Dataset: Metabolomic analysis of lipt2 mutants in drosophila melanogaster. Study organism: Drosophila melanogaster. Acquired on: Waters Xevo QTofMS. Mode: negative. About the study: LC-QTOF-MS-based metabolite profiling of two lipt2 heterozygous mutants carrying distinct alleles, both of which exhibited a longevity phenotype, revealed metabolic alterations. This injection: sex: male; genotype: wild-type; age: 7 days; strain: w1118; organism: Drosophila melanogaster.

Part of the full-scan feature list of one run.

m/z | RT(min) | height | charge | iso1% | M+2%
158.993 | 0.08 | 6.1e0 | - | - | -
60.016 | 0.12 | 5.1e0 | - | - | -
170.839 | 0.12 | 3.0e0 | - | - | -
299.003 | 0.14 | 6.1e0 | - | - | -
91.003 | 0.18 | 7.1e0 | - | - | -
89.019 | 0.24 | 3.3e0 | - | - | -
172.834 | 0.24 | 3.0e0 | - | - | -
128.960 | 0.32 | 1.3e1 | - | - | -
145.099 | 0.33 | 1.5e1 | - | - | -
714.905 | 0.35 | 1.5e1 | - | - | -
698.906 | 0.35 | 1.2e1 | - | - | -
382.009 | 0.36 | 1.1e1 | - | - | -
447.041 | 0.36 | 6.9e0 | - | - | -
60.019 | 0.37 | 1.0e1 | - | - | -
109.040 | 0.39 | 1.2e1 | - | - | -
102.056 | 0.42 | 1.6e1 | - | - | -
220.117 | 0.43 | 1.2e1 | - | - | -
744.246 | 0.45 | 1.1e1 | - | - | -
670.237 | 0.47 | 1.5e1 | - | - | -
129.021 | 0.51 | 1.5e1 | - | - | -
464.108 | 0.52 | 1.1e1 | - | - | -
191.018 | 0.52 | 9.1e0 | - | - | -
229.000 | 0.54 | 1.2e1 | - | - | -
142.016 | 0.54 | 1.1e1 | - | - | -
71.015 | 0.61 | 6.1e0 | - | - | -
145.066 | 0.63 | 1.4e1 | - | - | -
201.023 | 0.63 | 1.3e1 | 1 | 15 | -
60.013 | 0.64 | 5.1e0 | - | - | -
89.025 | 0.66 | 9.1e0 | - | - | -
128.964 | 0.66 | 5.1e0 | - | - | -
60.019 | 0.66 | 4.1e0 | - | - | -
216.036 | 0.67 | 3.0e0 | - | - | -
112.987 | 0.68 | 1.5e1 | - | - | -
168.040 | 0.70 | 1.7e1 | - | - | -
363.132 | 0.70 | 4.1e0 | - | - | -
142.979 | 0.71 | 1.6e1 | - | - | -
114.052 | 0.72 | 1.3e1 | - | - | -
218.015 | 0.73 | 1.1e1 | - | - | -
201.027 | 0.75 | 6.1e0 | - | - | -
112.982 | 0.79 | 6.1e0 | - | - | -
376.101 | 0.80 | 1.4e1 | - | - | -
378.091 | 0.80 | 9.1e0 | - | - | -
214.041 | 0.81 | 4.1e0 | - | - | -
240.979 | 0.84 | 8.1e0 | - | - | -
101.020 | 0.86 | 6.1e0 | - | - | -
121.040 | 0.86 | 2.0e0 | - | - | -
98.024 | 0.87 | 9.1e0 | - | - | -
317.039 | 0.88 | 1.4e1 | - | - | -
303.028 | 0.91 | 6.1e0 | - | - | -
71.013 | 0.91 | 4.1e0 | - | - | -
338.079 | 0.92 | 3.0e0 | - | - | -
376.114 | 0.93 | 4.1e0 | - | - | -
202.990 | 0.98 | 1.7e1 | - | - | -
142.974 | 0.98 | 7.0e0 | - | - | -
274.099 | 0.99 | 3.0e0 | - | - | -
75.011 | 1.02 | 1.6e1 | - | - | -
159.030 | 1.02 | 1.6e1 | - | - | -
71.015 | 1.02 | 1.2e1 | - | - | -
98.976 | 1.06 | 1.5e1 | - | - | -
140.013 | 1.07 | 1.6e1 | - | - | -
72.993 | 1.07 | 1.3e1 | - | - | -
216.931 | 1.07 | 8.1e0 | - | - | -
147.032 | 1.07 | 7.9e0 | - | - | -
330.877 | 1.07 | 6.1e0 | - | - | -
60.014 | 1.07 | 6.1e0 | - | - | -
87.008 | 1.08 | 8.2e0 | - | - | -
170.906 | 1.08 | 8.1e0 | - | - | -
117.014 | 1.08 | 3.0e0 | - | - | -
154.928 | 1.09 | 1.4e1 | - | - | -
223.048 | 1.09 | 3.0e0 | - | - | -
124.009 | 1.10 | 6.6e0 | - | - | -
427.048 | 1.13 | 2.0e0 | - | - | -
89.027 | 1.14 | 1.5e1 | - | - | -
127.001 | 1.14 | 1.4e1 | - | - | -
134.871 | 1.14 | 6.1e0 | - | - | -
413.093 | 1.16 | 9.1e0 | - | - | -
194.040 | 1.17 | 1.2e1 | - | - | -
71.012 | 1.17 | 1.1e1 | - | - | -
130.023 | 1.17 | 8.1e0 | - | - | -
108.902 | 1.17 | 4.1e0 | - | - | -
117.020 | 1.19 | 6.1e0 | - | - | -
83.016 | 1.19 | 5.1e0 | - | - | -
254.011 | 1.19 | 4.1e0 | - | - | -
227.274 | 1.20 | 7.5e0 | - | - | -
57.037 | 1.20 | 6.1e0 | - | - | -
113.989 | 1.20 | 5.1e0 | - | - | -
85.033 | 1.21 | 1.2e1 | - | - | -
92.929 | 1.21 | 8.1e0 | - | - | -
267.079 | 1.22 | 1.4e1 | - | - | -
385.068 | 1.22 | 1.0e1 | - | - | -
161.007 | 1.24 | 4.1e0 | - | - | -
114.896 | 1.30 | 1.3e1 | - | - | -
275.034 | 1.30 | 8.1e0 | - | - | -
140.015 | 1.31 | 7.1e0 | - | - | -
60.020 | 1.31 | 4.1e0 | - | - | -
170.831 | 1.35 | 4.1e0 | - | - | -
114.056 | 1.36 | 5.1e0 | - | - | -
146.044 | 1.38 | 7.1e0 | - | - | -
132.026 | 1.38 | 3.0e0 | - | - | -
60.016 | 1.40 | 5.1e0 | - | - | -
218.007 | 1.41 | 1.1e1 | - | - | -
190.053 | 1.41 | 4.1e0 | - | - | -
129.057 | 1.42 | 2.0e0 | - | - | -
242.970 | 1.43 | 1.0e1 | - | - | -
219.006 | 1.44 | 4.1e0 | - | - | -
289.034 | 1.45 | 1.5e1 | - | - | -
99.009 | 1.47 | 2.0e0 | - | - | -
244.967 | 1.52 | 8.1e0 | - | - | -
228.956 | 1.52 | 2.0e0 | - | - | -
128.964 | 1.54 | 5.1e0 | - | - | -
173.000 | 1.54 | 3.0e0 | - | - | -
300.053 | 1.58 | 1.1e1 | - | - | -
105.014 | 1.61 | 3.0e0 | - | - | -
171.003 | 1.62 | 8.1e0 | - | - | -
199.035 | 1.62 | 6.1e0 | - | - | -
142.019 | 1.68 | 8.1e0 | - | - | -
78.960 | 1.69 | 7.1e0 | - | - | -
157.994 | 1.69 | 5.1e0 | - | - | -
170.838 | 1.70 | 2.0e0 | - | - | -
124.009 | 1.73 | 3.0e0 | - | - | -
60.020 | 1.76 | 8.1e0 | - | - | -
105.020 | 1.76 | 4.1e0 | - | - | -
78.960 | 1.78 | 7.1e0 | - | - | -
91.001 | 1.78 | 5.1e0 | - | - | -
89.020 | 1.78 | 3.0e0 | - | - | -
201.024 | 1.79 | 4.9e0 | - | - | -
244.968 | 1.83 | 1.0e1 | - | - | -
220.999 | 1.83 | 3.0e0 | - | - | -
103.037 | 1.89 | 7.0e0 | - | - | -
220.999 | 1.89 | 3.0e0 | - | - | -
188.974 | 1.91 | 9.1e0 | - | - | -
140.012 | 1.92 | 6.0e0 | - | - | -
60.018 | 1.92 | 5.1e0 | - | - | -
168.830 | 1.93 | 2.0e0 | - | - | -
244.963 | 1.94 | 5.1e0 | - | - | -
146.046 | 1.94 | 3.0e0 | - | - | -
203.986 | 1.94 | 3.0e0 | - | - | -
87.008 | 1.97 | 3.0e0 | - | - | -
170.838 | 1.99 | 4.1e0 | - | - | -
314.973 | 2.04 | 2.0e0 | - | - | -
201.027 | 2.06 | 8.1e0 | - | - | -
116.973 | 2.10 | 4.1e0 | - | - | -
182.961 | 2.13 | 3.0e0 | - | - | -
96.967 | 2.14 | 8.1e0 | - | - | -
78.959 | 2.21 | 4.1e0 | - | - | -
128.003 | 2.22 | 4.1e0 | - | - | -
118.922 | 2.25 | 1.5e1 | - | - | -
60.014 | 2.26 | 5.1e0 | - | - | -
87.006 | 2.27 | 1.5e1 | - | - | -
259.020 | 2.29 | 4.1e0 | - | - | -
240.967 | 2.31 | 1.5e1 | - | - | -
218.002 | 2.33 | 8.1e0 | - | - | -
154.996 | 2.34 | 8.1e0 | - | - | -
242.964 | 2.35 | 8.1e0 | - | - | -
89.016 | 2.35 | 3.0e0 | - | - | -
105.020 | 2.35 | 3.0e0 | - | - | -
182.967 | 2.41 | 3.0e0 | - | - | -
338.063 | 2.42 | 1.3e1 | - | - | -
344.035 | 2.43 | 1.4e1 | - | - | -
299.009 | 2.43 | 5.5e0 | - | - | -
116.972 | 2.43 | 3.0e0 | - | - | -
128.006 | 2.46 | 3.0e0 | - | - | -
201.027 | 2.48 | 6.1e0 | - | - | -
142.021 | 2.49 | 1.2e1 | - | - | -
111.029 | 2.49 | 2.0e0 | - | - | -
355.059 | 2.52 | 2.0e0 | - | - | -
96.968 | 2.53 | 9.1e0 | - | - | -
242.965 | 2.55 | 1.3e1 | - | - | -
354.060 | 2.58 | 8.1e0 | - | - | -
218.008 | 2.60 | 7.7e0 | - | - | -
114.061 | 2.60 | 3.0e0 | - | - | -
144.975 | 2.62 | 3.0e0 | - | - | -
188.968 | 2.63 | 7.1e0 | - | - | -
60.018 | 2.69 | 6.1e0 | - | - | -
87.046 | 2.69 | 4.1e0 | - | - | -
266.086 | 2.70 | 6.1e0 | - | - | -
188.974 | 2.71 | 7.1e0 | - | - | -
142.977 | 2.73 | 1.3e1 | - | - | -
128.001 | 2.73 | 6.1e0 | - | - | -
142.972 | 2.75 | 1.1e1 | - | - | -
242.966 | 2.75 | 8.1e0 | - | - | -
91.007 | 2.77 | 3.0e0 | - | - | -
128.961 | 2.80 | 5.1e0 | - | - | -
78.953 | 2.82 | 3.0e0 | - | - | -
229.071 | 2.83 | 1.0e1 | - | - | -
233.060 | 2.84 | 4.1e0 | - | - | -
91.002 | 2.84 | 3.0e0 | - | - | -
144.044 | 2.89 | 1.6e1 | - | - | -
96.969 | 2.89 | 5.1e0 | - | - | -
158.993 | 2.98 | 7.1e0 | - | - | -
60.014 | 2.98 | 6.1e0 | - | - | -
105.019 | 2.98 | 4.1e0 | - | - | -
299.009 | 3.00 | 7.1e0 | - | - | -
96.969 | 3.00 | 5.1e0 | - | - | -
306.069 | 3.01 | 2.0e0 | - | - | -
118.917 | 3.04 | 5.1e0 | - | - | -
188.971 | 3.05 | 1.0e1 | - | - | -
102.955 | 3.09 | 5.1e0 | - | - | -
103.002 | 3.09 | 2.0e0 | - | - | -
218.011 | 3.11 | 8.1e0 | - | - | -
